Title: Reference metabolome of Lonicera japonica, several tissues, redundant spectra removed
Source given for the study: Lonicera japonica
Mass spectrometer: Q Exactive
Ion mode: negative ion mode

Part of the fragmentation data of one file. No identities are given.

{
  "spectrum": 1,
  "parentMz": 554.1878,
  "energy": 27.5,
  "peaks": [[61.9870,1000]]
}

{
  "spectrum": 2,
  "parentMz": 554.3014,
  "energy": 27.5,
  "peaks": [[61.9870,103],[78.9577,251],[80.9639,86],[152.9953,42],[168.0424,42],[224.0687,91],[242.0784,29],[279.2328,1000],[280.2361,102],[504.3096,724],[505.3135,117]]
}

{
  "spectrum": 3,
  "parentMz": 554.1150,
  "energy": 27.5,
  "peaks": [[61.9870,1000],[191.0554,34],[477.1918,24]]
}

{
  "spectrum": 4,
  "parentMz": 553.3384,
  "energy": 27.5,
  "peaks": [[78.9577,151],[152.9950,115],[163.1118,112],[171.1021,173],[191.0552,199],[201.1125,634],[209.1176,928],[227.1283,201],[245.1911,141],[289.1808,634],[307.1914,1000],[308.1959,105],[325.2014,321],[325.2390,99]]
}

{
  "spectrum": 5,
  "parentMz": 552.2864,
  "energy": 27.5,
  "peaks": [[59.0125,176],[78.9578,195],[152.9949,40],[168.0419,31],[224.0689,64],[242.0797,38],[253.2171,1000],[254.2206,65],[277.2172,476],[278.2207,55],[478.2938,256],[479.2956,28],[502.2942,351],[503.2977,58]]
}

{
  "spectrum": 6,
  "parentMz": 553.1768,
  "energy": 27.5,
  "peaks": [[59.0125,601],[69.0332,386],[71.0125,392],[89.0232,392],[93.0334,128],[97.0283,614],[101.0233,181],[119.0341,154],[123.0440,112],[149.0599,182],[167.0707,104],[193.0495,504],[373.1139,1000],[374.1167,96]]
}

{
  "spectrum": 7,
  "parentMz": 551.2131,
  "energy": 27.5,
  "peaks": [[59.0126,122],[60.9919,94],[71.0125,54],[88.9868,1000],[89.0231,68],[93.0332,73],[101.0231,38],[119.0493,44],[135.0439,64],[163.0386,60],[191.0551,185],[257.0807,49],[329.1405,44],[339.1225,66]]
}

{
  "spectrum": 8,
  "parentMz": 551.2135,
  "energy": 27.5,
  "peaks": [[59.0125,575],[71.0126,394],[85.0283,154],[87.0075,114],[89.0232,560],[93.0334,263],[101.0233,224],[113.0233,179],[119.0339,221],[133.0284,101],[135.0443,270],[173.0452,147],[191.0555,1000],[371.1497,191]]
}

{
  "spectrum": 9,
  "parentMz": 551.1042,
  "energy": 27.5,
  "peaks": [[59.0125,81],[60.9918,163],[61.9870,79],[68.9968,98],[71.0125,97],[88.9868,1000],[89.0231,195],[93.0332,38],[101.0232,244],[135.0438,38],[173.0447,67],[191.0554,90],[284.0324,73],[299.0562,92]]
}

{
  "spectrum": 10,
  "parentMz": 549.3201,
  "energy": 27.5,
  "peaks": [[59.0125,244],[78.9578,82],[163.1118,59],[165.1277,299],[191.1434,132],[195.1386,60],[219.1750,125],[223.1336,145],[263.1652,1000],[264.1686,86],[285.1472,99],[293.2123,162],[448.2107,82],[549.3198,476]]
}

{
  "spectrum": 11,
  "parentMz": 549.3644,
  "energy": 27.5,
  "peaks": [[59.0125,1000],[71.0125,295],[73.0282,53],[85.0282,121],[89.0232,116],[101.0232,173],[101.0596,47],[113.0233,188],[161.0446,75],[345.3009,128],[489.3432,465],[490.3466,74],[507.3536,320],[508.3566,50]]
}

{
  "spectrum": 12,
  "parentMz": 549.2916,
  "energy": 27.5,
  "peaks": [[59.0125,517],[71.0125,690],[73.0282,197],[85.0282,247],[87.0075,129],[89.0231,434],[99.0075,118],[101.0232,379],[113.0233,200],[131.0338,118],[149.0445,132],[161.0446,208],[417.2493,448],[549.2914,1000]]
}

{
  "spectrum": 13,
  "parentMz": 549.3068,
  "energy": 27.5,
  "peaks": [[69.0332,32],[71.0490,26],[125.0962,26],[153.1275,23],[161.0962,21],[179.1069,71],[197.1176,597],[198.1207,31],[241.1077,1000],[242.1113,62],[289.1810,29],[307.1913,38],[325.2035,20],[549.3065,73]]
}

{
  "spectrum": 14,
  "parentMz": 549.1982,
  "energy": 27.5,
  "peaks": [[59.0125,87],[71.0125,96],[87.0075,72],[89.0232,76],[136.0156,315],[151.0027,119],[151.0391,506],[166.0263,442],[181.0498,480],[191.0554,90],[357.0975,97],[372.1216,85],[387.1451,1000],[388.1485,121]]
}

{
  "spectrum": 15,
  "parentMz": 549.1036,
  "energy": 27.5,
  "peaks": [[121.0284,1000],[122.0317,36],[165.0184,531],[166.0217,22],[181.0650,25],[197.0603,21],[417.0978,20],[549.1036,261]]
}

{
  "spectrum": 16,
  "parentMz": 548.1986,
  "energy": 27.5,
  "peaks": [[61.9870,1000],[191.0555,36]]
}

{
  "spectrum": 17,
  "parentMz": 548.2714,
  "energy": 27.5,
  "peaks": [[61.9870,1000]]
}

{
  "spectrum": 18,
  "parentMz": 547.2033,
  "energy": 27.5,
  "peaks": [[57.0332,693],[59.0125,431],[68.9968,157],[69.0332,129],[71.0125,309],[89.0231,459],[97.0647,148],[101.0233,1000],[113.0233,140],[119.0339,185],[127.0390,100],[155.0340,270],[179.0553,198],[547.2012,115]]
}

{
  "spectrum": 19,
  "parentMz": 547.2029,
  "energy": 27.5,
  "peaks": [[57.0332,711],[59.0125,372],[68.9969,199],[69.0333,176],[71.0125,308],[89.0232,410],[101.0232,1000],[113.0233,137],[119.0338,212],[127.0391,127],[155.0341,375],[173.0445,190],[179.0554,225],[547.2066,140]]
}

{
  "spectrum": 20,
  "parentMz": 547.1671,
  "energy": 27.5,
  "peaks": [[59.0125,127],[69.0333,100],[71.0125,101],[85.0282,73],[89.0231,110],[93.0333,143],[97.0283,169],[101.0232,76],[111.0076,223],[165.0371,78],[173.0085,166],[173.0447,299],[191.0553,553],[547.1667,1000]]
}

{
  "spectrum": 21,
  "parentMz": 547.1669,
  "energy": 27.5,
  "peaks": [[59.0125,204],[69.0332,173],[71.0125,131],[85.0282,92],[89.0232,113],[93.0333,264],[97.0282,232],[101.0231,60],[149.0598,56],[173.0447,544],[191.0554,737],[193.0499,79],[373.1136,65],[547.1668,1000]]
}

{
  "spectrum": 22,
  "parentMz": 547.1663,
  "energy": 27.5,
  "peaks": [[59.0125,89],[69.0332,59],[71.0125,67],[85.0282,106],[87.0076,41],[89.0231,64],[93.0333,138],[97.0283,109],[111.0439,35],[141.0182,68],[173.0446,82],[191.0555,1000],[192.0591,31],[547.1669,852]]
}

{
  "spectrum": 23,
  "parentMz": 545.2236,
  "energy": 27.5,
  "peaks": [[59.0125,341],[71.0125,139],[85.0282,116],[87.0074,109],[89.0231,209],[93.0333,214],[101.0232,117],[119.0338,85],[155.0342,80],[173.0448,114],[179.0552,89],[191.0553,1000],[256.0737,160],[353.1390,91]]
}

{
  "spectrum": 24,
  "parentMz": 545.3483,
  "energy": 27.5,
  "peaks": [[59.0125,1000],[145.0286,32],[191.0555,53],[485.3273,92]]
}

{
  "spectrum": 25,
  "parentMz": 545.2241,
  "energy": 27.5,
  "peaks": [[59.0125,415],[71.0125,174],[85.0282,120],[87.0074,89],[89.0231,292],[93.0333,186],[101.0232,163],[113.0233,82],[119.0338,95],[155.0341,108],[173.0448,123],[179.0553,123],[191.0553,1000],[353.1390,215]]
}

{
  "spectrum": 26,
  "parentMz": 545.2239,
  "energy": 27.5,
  "peaks": [[59.0125,332],[71.0125,178],[85.0282,128],[87.0076,76],[89.0232,221],[93.0333,182],[101.0232,127],[119.0338,95],[155.0342,91],[173.0446,100],[179.0553,113],[191.0554,1000],[353.1391,215],[371.1510,61]]
}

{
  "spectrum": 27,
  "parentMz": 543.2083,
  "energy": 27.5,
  "peaks": [[59.0125,68],[69.0333,89],[85.0646,227],[93.0333,55],[101.0232,62],[131.0703,1000],[145.0862,65],[153.0547,60],[191.0553,44],[255.0297,263],[283.0247,181],[284.0315,46],[429.1397,131],[446.0852,268]]
}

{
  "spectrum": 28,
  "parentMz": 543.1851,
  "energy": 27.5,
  "peaks": [[78.9578,420],[83.0490,96],[96.9685,70],[152.9950,433],[163.1122,76],[165.1273,49],[191.0554,55],[209.1178,980],[210.1213,48],[223.0008,39],[227.1284,96],[241.0115,207],[315.0489,49],[543.1849,1000]]
}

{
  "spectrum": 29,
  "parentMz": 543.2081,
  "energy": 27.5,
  "peaks": [[80.9639,76],[123.0441,199],[150.0314,38],[151.0391,1000],[152.0429,46],[155.1068,107],[165.0549,49],[191.0553,55],[199.0605,60],[199.0968,120],[241.1074,41],[283.1186,68],[343.1395,56],[543.2114,149]]
}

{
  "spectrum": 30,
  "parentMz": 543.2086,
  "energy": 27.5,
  "peaks": [[59.0125,82],[69.0333,80],[71.0125,56],[85.0646,207],[93.0333,71],[101.0233,73],[131.0704,1000],[153.0547,66],[191.0556,88],[255.0298,100],[283.0250,65],[429.1401,122],[446.0849,91],[543.2113,110]]
}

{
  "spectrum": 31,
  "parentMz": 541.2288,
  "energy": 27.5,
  "peaks": [[59.0126,100],[87.0439,160],[134.0362,135],[135.0441,690],[137.0234,277],[137.0959,129],[155.1068,563],[182.0576,669],[197.0812,1000],[199.0968,578],[241.1075,186],[283.1186,324],[343.1399,173],[541.2332,458]]
}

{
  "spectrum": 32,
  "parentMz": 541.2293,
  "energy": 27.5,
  "peaks": [[57.0332,53],[59.0125,114],[61.9870,84],[69.0333,213],[71.0125,78],[89.0232,92],[93.0334,48],[101.0231,48],[125.0233,107],[133.0649,45],[139.1119,281],[183.1019,1000],[184.1054,61],[191.0553,153]]
}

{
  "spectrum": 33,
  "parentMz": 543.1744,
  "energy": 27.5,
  "peaks": [[68.9968,68],[79.9560,1000],[80.9639,307],[93.0333,168],[94.9795,73],[101.0232,174],[123.0441,152],[137.0233,84],[151.0391,568],[155.0341,144],[191.0553,102],[225.0069,188],[525.1648,246],[543.1708,384]]
}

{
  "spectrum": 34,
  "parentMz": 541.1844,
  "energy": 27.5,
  "peaks": [[59.0124,522],[61.9869,473],[71.0125,478],[73.0283,401],[93.0334,506],[109.0285,334],[113.0235,306],[123.0438,375],[135.0441,352],[137.0236,620],[150.0312,417],[165.0549,406],[191.0557,1000],[195.0644,337]]
}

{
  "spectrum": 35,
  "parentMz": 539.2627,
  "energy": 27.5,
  "peaks": [[78.9578,186],[129.0913,51],[152.9949,223],[169.1226,47],[181.1228,53],[191.0554,62],[197.1176,138],[199.1331,67],[211.1334,198],[245.0431,44],[293.2122,177],[311.2227,1000],[312.2267,96],[539.2625,843]]
}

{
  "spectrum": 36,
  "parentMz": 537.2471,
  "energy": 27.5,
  "peaks": [[78.9578,310],[93.0333,137],[111.0804,205],[135.0443,119],[152.9949,327],[169.1223,116],[191.0554,258],[197.1176,995],[291.1967,200],[309.2069,787],[331.0616,99],[375.0505,314],[417.0623,86],[537.2466,1000]]
}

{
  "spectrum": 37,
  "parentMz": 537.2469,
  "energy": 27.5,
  "peaks": [[78.9578,440],[83.0124,80],[125.0960,77],[152.9949,495],[171.0055,96],[191.0558,94],[195.1384,103],[209.1177,395],[223.1332,320],[291.1966,1000],[292.1996,102],[309.2068,421],[451.1729,148],[537.2473,663]]
}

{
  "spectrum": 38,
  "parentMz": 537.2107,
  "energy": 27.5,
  "peaks": [[59.0125,265],[71.0125,231],[85.0283,98],[88.9866,141],[89.0231,326],[101.0230,178],[113.0234,85],[131.0339,80],[149.0445,251],[191.0552,316],[285.0401,140],[375.0695,184],[447.0937,108],[537.2113,1000]]
}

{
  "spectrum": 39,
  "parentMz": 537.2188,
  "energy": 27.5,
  "peaks": [[59.0125,1000],[71.0126,320],[72.9918,215],[75.0074,640],[85.0283,210],[89.0231,288],[101.0232,239],[113.0233,156],[146.0362,192],[164.0471,173],[179.0705,357],[191.0551,186],[375.2729,135],[477.1973,918]]
}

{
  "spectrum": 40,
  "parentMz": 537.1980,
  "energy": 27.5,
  "peaks": [[59.0125,779],[71.0126,484],[85.0283,112],[89.0232,603],[101.0233,264],[113.0234,190],[119.0340,257],[136.0157,223],[151.0393,254],[191.0557,226],[324.1001,176],[327.1231,171],[339.1238,1000],[537.1994,205]]
}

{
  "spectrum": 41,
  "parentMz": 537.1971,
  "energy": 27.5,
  "peaks": [[59.0125,275],[69.0332,149],[71.0125,211],[89.0231,300],[101.0231,175],[119.0339,116],[134.0363,136],[146.0363,592],[161.0596,185],[164.0470,433],[177.0548,142],[179.0703,1000],[191.0557,110],[209.0812,138]]
}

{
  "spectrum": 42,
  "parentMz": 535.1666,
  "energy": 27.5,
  "peaks": [[59.0125,733],[69.0333,307],[71.0125,669],[89.0232,952],[95.0490,379],[101.0232,626],[113.0233,337],[121.0284,830],[131.0341,326],[149.0446,1000],[164.0708,635],[191.0554,679],[503.1408,366],[535.1666,350]]
}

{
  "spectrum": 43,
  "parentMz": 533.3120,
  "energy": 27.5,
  "peaks": [[83.0488,105],[107.0493,96],[125.0961,117],[135.0805,114],[153.0913,98],[163.1121,114],[197.1176,115],[209.1177,993],[287.1661,102],[305.1757,1000],[306.1791,93],[323.1861,432],[515.3008,215],[533.3138,118]]
}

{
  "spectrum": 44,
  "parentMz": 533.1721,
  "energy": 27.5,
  "peaks": [[85.0282,99],[87.0074,32],[93.0333,30],[127.0388,24],[191.0554,1000],[192.0591,25]]
}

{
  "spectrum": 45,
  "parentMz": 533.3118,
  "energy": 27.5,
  "peaks": [[69.0333,115],[78.9578,461],[151.1120,93],[152.9949,464],[161.0963,172],[179.1070,460],[180.8991,64],[196.8942,1000],[197.1177,405],[197.8942,65],[241.1078,398],[291.1970,113],[309.2071,269],[533.3118,404]]
}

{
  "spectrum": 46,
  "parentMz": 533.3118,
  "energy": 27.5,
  "peaks": [[59.0125,135],[109.0647,481],[153.0909,100],[163.1118,237],[171.1019,147],[181.1226,109],[191.1432,98],[207.1019,785],[209.1175,108],[225.1128,658],[245.1907,254],[289.1809,817],[307.1914,1000],[325.2019,351]]
}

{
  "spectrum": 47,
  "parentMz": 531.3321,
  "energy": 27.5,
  "peaks": [[78.9578,90],[96.9589,244],[108.0205,127],[109.0285,96],[152.9948,89],[153.0915,111],[171.1018,180],[191.1433,130],[223.1335,536],[245.1903,214],[289.1807,949],[307.1913,1000],[308.1948,95],[325.2024,303]]
}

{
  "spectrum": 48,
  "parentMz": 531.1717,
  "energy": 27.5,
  "peaks": [[59.0125,45],[71.0126,37],[85.0282,101],[87.0075,62],[93.0333,175],[109.0283,28],[111.0441,37],[121.0284,41],[127.0389,29],[137.0233,35],[149.0236,33],[173.0447,99],[191.0553,1000],[192.0587,43]]
}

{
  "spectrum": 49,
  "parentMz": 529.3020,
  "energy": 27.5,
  "peaks": [[59.0125,91],[71.0124,76],[89.0231,59],[93.0333,102],[101.0231,81],[135.0442,89],[171.1019,65],[173.0444,54],[191.0554,376],[195.1380,97],[253.0925,349],[275.2015,96],[293.2121,1000],[294.2152,73]]
}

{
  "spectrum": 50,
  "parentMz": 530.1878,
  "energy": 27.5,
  "peaks": [[59.0125,56],[61.9870,1000],[71.0125,31],[89.0232,50],[101.0232,22],[149.0447,25],[191.0555,30]]
}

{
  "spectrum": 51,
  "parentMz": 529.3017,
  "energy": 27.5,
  "peaks": [[59.0125,137],[71.0125,227],[75.0074,175],[78.9577,95],[85.0282,280],[87.0075,83],[99.0074,90],[113.0233,317],[191.0554,95],[249.0609,83],[255.2326,325],[279.2327,757],[480.3098,171],[529.3021,1000]]
}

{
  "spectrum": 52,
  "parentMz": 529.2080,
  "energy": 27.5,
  "peaks": [[60.9918,59],[61.9871,61],[67.0176,147],[87.0075,192],[93.0334,1000],[111.0441,146],[134.0364,147],[135.0443,111],[155.0340,52],[173.0448,609],[177.1279,52],[191.0554,128],[355.1550,118],[529.2081,299]]
}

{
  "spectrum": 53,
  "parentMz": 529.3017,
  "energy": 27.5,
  "peaks": [[59.0125,90],[71.0125,58],[89.0232,59],[93.0334,36],[101.0232,70],[113.0234,30],[161.0449,30],[191.0554,103],[195.1385,81],[223.1336,61],[253.0926,307],[275.2021,52],[293.2122,1000],[294.2158,89]]
}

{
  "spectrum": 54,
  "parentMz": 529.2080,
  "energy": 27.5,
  "peaks": [[60.9918,56],[67.0176,148],[69.0333,40],[71.0125,55],[87.0075,200],[93.0334,1000],[111.0440,133],[134.0364,109],[135.0443,184],[173.0448,535],[191.0554,112],[308.0901,71],[352.0795,67],[529.2076,217]]
}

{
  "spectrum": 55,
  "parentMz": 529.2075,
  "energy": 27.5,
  "peaks": [[60.9917,57],[67.0176,141],[69.0332,42],[71.0125,50],[87.0074,173],[93.0333,1000],[111.0440,138],[129.0182,28],[134.0362,98],[135.0443,68],[173.0447,683],[191.0554,69],[293.2119,41],[529.2079,351]]
}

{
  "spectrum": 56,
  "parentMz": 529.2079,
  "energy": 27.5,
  "peaks": [[60.9918,51],[67.0176,149],[87.0075,196],[93.0333,1000],[111.0440,119],[134.0363,103],[135.0442,231],[173.0447,486],[191.0553,142],[308.0900,102],[351.0722,58],[352.0795,92],[447.1346,74],[529.2076,158]]
}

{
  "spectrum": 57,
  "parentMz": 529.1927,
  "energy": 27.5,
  "peaks": [[57.0332,585],[59.0125,388],[68.9968,182],[71.0125,268],[89.0232,430],[101.0232,1000],[119.0339,198],[131.0703,264],[155.0342,156],[179.0551,183],[191.0555,148],[195.0656,354],[235.0970,146],[529.1922,974]]
}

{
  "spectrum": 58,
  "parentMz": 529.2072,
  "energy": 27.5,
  "peaks": [[59.0125,62],[61.9871,33],[71.0126,22],[85.0282,103],[87.0075,25],[93.0334,48],[173.0448,29],[191.0554,1000],[192.0589,43],[337.1444,23]]
}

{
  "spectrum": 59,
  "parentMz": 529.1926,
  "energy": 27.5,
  "peaks": [[57.0332,725],[59.0125,404],[68.9969,118],[71.0126,317],[89.0232,444],[101.0232,1000],[113.0232,140],[119.0340,194],[163.0759,109],[179.0553,177],[195.0655,291],[235.0969,115],[265.1082,106],[529.1913,284]]
}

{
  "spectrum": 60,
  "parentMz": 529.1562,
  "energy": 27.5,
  "peaks": [[60.9918,34],[67.0176,97],[85.0283,58],[87.0075,114],[93.0334,581],[111.0440,79],[134.0364,189],[149.0600,51],[173.0448,179],[178.0264,105],[191.0555,1000],[193.0499,199],[367.1032,213],[529.1562,674]]
}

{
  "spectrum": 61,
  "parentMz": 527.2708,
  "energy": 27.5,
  "peaks": [[59.0125,383],[61.9870,211],[71.0125,351],[73.0282,136],[85.0281,142],[89.0232,172],[101.0232,296],[113.0231,119],[131.0340,86],[161.0448,72],[191.0555,85],[335.2071,335],[467.2493,1000],[468.2550,116]]
}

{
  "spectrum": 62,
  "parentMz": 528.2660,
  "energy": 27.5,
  "peaks": [[59.0125,339],[61.9870,1000],[69.0332,123],[71.0125,181],[85.0281,97],[85.0646,98],[101.0231,177],[108.0208,149],[109.0283,126],[113.0230,95],[131.0704,593],[152.0103,128],[191.0553,240],[465.2702,733]]
}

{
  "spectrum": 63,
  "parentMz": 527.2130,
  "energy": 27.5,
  "peaks": [[59.0125,76],[61.9870,125],[87.0438,116],[107.0491,180],[135.0441,1000],[152.0105,130],[155.1068,367],[167.0341,256],[191.0554,77],[199.0969,302],[241.1077,95],[283.1187,177],[343.1403,92],[527.2156,485]]
}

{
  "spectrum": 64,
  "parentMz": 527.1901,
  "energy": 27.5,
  "peaks": [[59.0124,38],[78.9577,529],[96.9682,97],[150.0315,43],[152.9948,794],[183.1384,103],[191.0553,160],[211.1333,935],[212.1365,51],[223.0006,95],[241.0114,241],[315.0490,157],[347.1498,43],[527.1895,1000]]
}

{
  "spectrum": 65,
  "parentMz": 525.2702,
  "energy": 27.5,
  "peaks": [[69.0333,82],[83.0490,73],[125.0960,73],[151.1120,60],[161.0964,95],[179.1069,309],[197.1176,1000],[198.1209,55],[209.1176,763],[227.1287,102],[241.1076,123],[297.1337,71],[315.1447,216],[525.2704,866]]
}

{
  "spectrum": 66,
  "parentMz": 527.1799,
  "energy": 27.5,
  "peaks": [[61.9870,325],[71.0126,79],[78.9847,55],[79.9560,100],[80.9639,593],[94.9796,144],[122.9745,53],[125.0234,45],[134.9747,56],[148.9905,58],[152.9854,77],[164.9853,126],[225.0070,232],[527.1799,1000]]
}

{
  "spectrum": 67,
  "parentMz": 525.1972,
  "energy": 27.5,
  "peaks": [[59.0125,137],[61.9871,50],[71.0125,67],[73.0281,62],[87.0438,73],[101.0231,59],[119.0491,1000],[125.0597,201],[143.0703,143],[155.1069,71],[163.0392,701],[191.0555,75],[361.1506,55],[525.1987,391]]
}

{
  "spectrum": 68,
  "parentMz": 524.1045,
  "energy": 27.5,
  "peaks": [[61.9871,1000],[255.0295,27],[461.1095,63]]
}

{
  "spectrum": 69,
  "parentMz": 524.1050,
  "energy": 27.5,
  "peaks": [[61.9870,1000]]
}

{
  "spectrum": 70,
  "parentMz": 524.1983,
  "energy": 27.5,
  "peaks": [[59.0125,311],[61.9870,244],[133.0286,141],[149.0234,324],[150.0312,258],[151.0349,93],[164.0470,82],[165.0547,206],[166.0589,111],[195.0657,84],[328.1479,108],[475.1965,115],[476.2006,1000],[477.2029,97]]
}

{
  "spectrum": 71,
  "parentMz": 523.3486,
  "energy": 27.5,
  "peaks": [[59.0125,326],[71.0125,387],[73.0282,94],[83.0126,52],[85.0282,175],[89.0232,128],[101.0232,233],[113.0233,147],[119.0339,55],[161.0449,57],[191.0553,71],[313.1082,50],[361.2958,213],[523.3485,1000]]
}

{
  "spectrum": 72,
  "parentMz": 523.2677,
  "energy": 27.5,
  "peaks": [[78.9577,86],[113.0961,31],[152.9949,114],[195.1384,192],[245.0430,22],[277.2172,154],[295.2278,1000],[296.2312,87],[523.2675,480]]
}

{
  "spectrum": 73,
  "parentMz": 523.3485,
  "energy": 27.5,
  "peaks": [[57.0333,34],[59.0125,278],[71.0125,345],[73.0282,72],[83.0125,52],[85.0282,149],[89.0232,142],[101.0232,230],[113.0233,128],[119.0338,45],[161.0446,59],[191.0551,62],[361.2956,239],[523.3484,1000]]
}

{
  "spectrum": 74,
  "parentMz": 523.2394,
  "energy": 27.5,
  "peaks": [[59.0125,1000],[71.0125,160],[73.0283,35],[85.0282,66],[89.0232,66],[101.0232,103],[113.0232,54],[119.0339,35],[152.0708,27],[161.0446,24],[187.1332,30],[191.0554,27],[361.2956,98],[463.2185,127]]
}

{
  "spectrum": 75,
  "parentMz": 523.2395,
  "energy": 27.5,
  "peaks": [[59.0125,1000],[61.9870,24],[71.0125,168],[73.0282,38],[85.0282,71],[89.0232,72],[101.0232,110],[113.0232,68],[119.0339,32],[152.0707,33],[187.1334,29],[191.0554,33],[361.2959,101],[463.2183,133]]
}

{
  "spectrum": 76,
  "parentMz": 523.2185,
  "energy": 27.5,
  "peaks": [[59.0125,1000],[61.9870,208],[73.0282,50],[87.0440,31],[97.0647,56],[119.0491,561],[123.0441,37],[141.0547,57],[146.0361,28],[163.0392,510],[164.0440,28],[179.0701,56],[191.0554,34],[359.1346,51]]
}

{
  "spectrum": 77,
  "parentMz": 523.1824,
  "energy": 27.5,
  "peaks": [[59.0125,701],[61.9870,291],[73.0282,87],[97.0647,97],[119.0491,1000],[123.0440,58],[141.0547,85],[146.0363,79],[163.0392,686],[164.0460,61],[179.0707,119],[191.0555,61],[359.1350,68],[523.1802,242]]
}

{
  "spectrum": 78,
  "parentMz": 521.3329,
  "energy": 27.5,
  "peaks": [[59.0125,395],[71.0125,346],[73.0283,54],[83.0126,38],[85.0282,126],[89.0232,192],[101.0232,224],[113.0233,130],[119.0338,97],[161.0446,59],[191.0554,50],[299.0562,56],[359.2803,243],[521.3329,1000]]
}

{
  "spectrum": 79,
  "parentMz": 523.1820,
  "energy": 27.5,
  "peaks": [[59.0126,45],[61.9870,90],[93.0333,49],[108.0206,64],[135.0442,1000],[152.0107,58],[155.1068,47],[163.0393,45],[173.0448,160],[179.0343,893],[180.0375,49],[191.0555,122],[199.0970,82],[523.1805,208]]
}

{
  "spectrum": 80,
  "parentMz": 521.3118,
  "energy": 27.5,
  "peaks": [[59.0125,44],[78.9577,315],[151.1118,153],[152.9949,580],[153.9981,85],[169.1225,958],[170.1260,40],[213.1127,1000],[214.1159,56],[245.1913,52],[289.1808,250],[307.1913,299],[325.2013,42],[434.2379,126]]
}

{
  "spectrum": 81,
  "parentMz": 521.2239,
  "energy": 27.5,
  "peaks": [[59.0125,954],[71.0125,740],[85.0283,178],[87.0077,72],[89.0232,822],[93.0333,79],[101.0232,249],[113.0234,155],[125.0233,166],[131.0340,239],[149.0445,424],[167.1068,1000],[191.0555,556],[293.0879,544]]
}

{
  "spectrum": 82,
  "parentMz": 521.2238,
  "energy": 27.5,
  "peaks": [[59.0125,617],[71.0125,555],[85.0283,244],[87.0072,120],[89.0231,600],[93.0333,192],[99.0074,103],[101.0235,239],[125.0237,156],[149.0447,330],[167.1069,106],[191.0554,1000],[192.0583,126],[293.0868,249]]
}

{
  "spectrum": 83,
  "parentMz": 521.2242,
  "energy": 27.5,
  "peaks": [[59.0126,190],[71.0126,225],[73.0283,97],[83.0126,68],[85.0284,139],[101.0233,297],[111.0442,63],[113.0232,100],[155.0342,93],[173.0448,242],[191.0558,101],[347.1711,1000],[348.1746,75],[521.2239,570]]
}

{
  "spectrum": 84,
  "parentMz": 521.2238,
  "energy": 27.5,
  "peaks": [[59.0125,437],[71.0126,273],[83.0126,80],[85.0282,140],[101.0232,122],[119.0491,142],[145.0285,77],[163.0392,194],[191.0553,271],[284.0331,115],[299.0561,162],[315.1245,84],[461.2027,1000],[462.2072,110]]
}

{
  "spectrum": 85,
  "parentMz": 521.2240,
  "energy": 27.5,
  "peaks": [[59.0125,409],[71.0125,45],[89.0231,43],[255.0296,39],[256.0368,22],[284.0325,741],[285.0358,68],[299.0560,1000],[300.0594,99],[371.1500,51],[461.2027,77]]
}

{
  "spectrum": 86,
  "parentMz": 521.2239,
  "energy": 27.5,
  "peaks": [[59.0125,1000],[71.0125,45],[89.0231,33],[101.0232,21],[461.2026,110]]
}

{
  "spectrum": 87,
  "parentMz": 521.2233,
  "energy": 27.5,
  "peaks": [[59.0125,54],[67.0176,48],[71.0125,81],[93.0333,308],[101.0232,63],[111.0440,63],[137.0233,51],[155.0342,55],[160.0520,45],[173.0447,1000],[175.0755,42],[329.1393,111],[347.1709,215],[521.2241,142]]
}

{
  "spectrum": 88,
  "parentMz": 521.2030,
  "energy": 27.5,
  "peaks": [[59.0125,347],[71.0126,221],[89.0232,187],[101.0232,78],[177.0187,103],[191.0555,158],[284.0327,791],[285.0365,85],[299.0562,1000],[300.0602,109],[341.1029,378],[356.1270,121],[359.1411,102],[371.1505,491]]
}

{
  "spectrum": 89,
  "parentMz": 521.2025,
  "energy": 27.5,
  "peaks": [[59.0124,200],[71.0126,200],[87.0074,129],[93.0333,542],[101.0232,200],[109.0283,128],[160.0522,265],[173.0448,1000],[175.0755,240],[191.0555,591],[327.1232,601],[329.1388,928],[347.1705,241],[359.1492,163]]
}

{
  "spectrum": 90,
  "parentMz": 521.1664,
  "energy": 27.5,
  "peaks": [[59.0125,47],[71.0125,34],[85.0282,20],[89.0384,25],[101.0233,25],[105.0335,36],[133.0284,88],[177.0185,1000],[178.0218,43],[191.0553,37],[359.2800,22]]
}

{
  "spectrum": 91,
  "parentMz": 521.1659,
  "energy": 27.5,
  "peaks": [[105.0334,36],[133.0285,83],[177.0185,1000],[178.0219,41],[191.0554,24],[521.1666,66]]
}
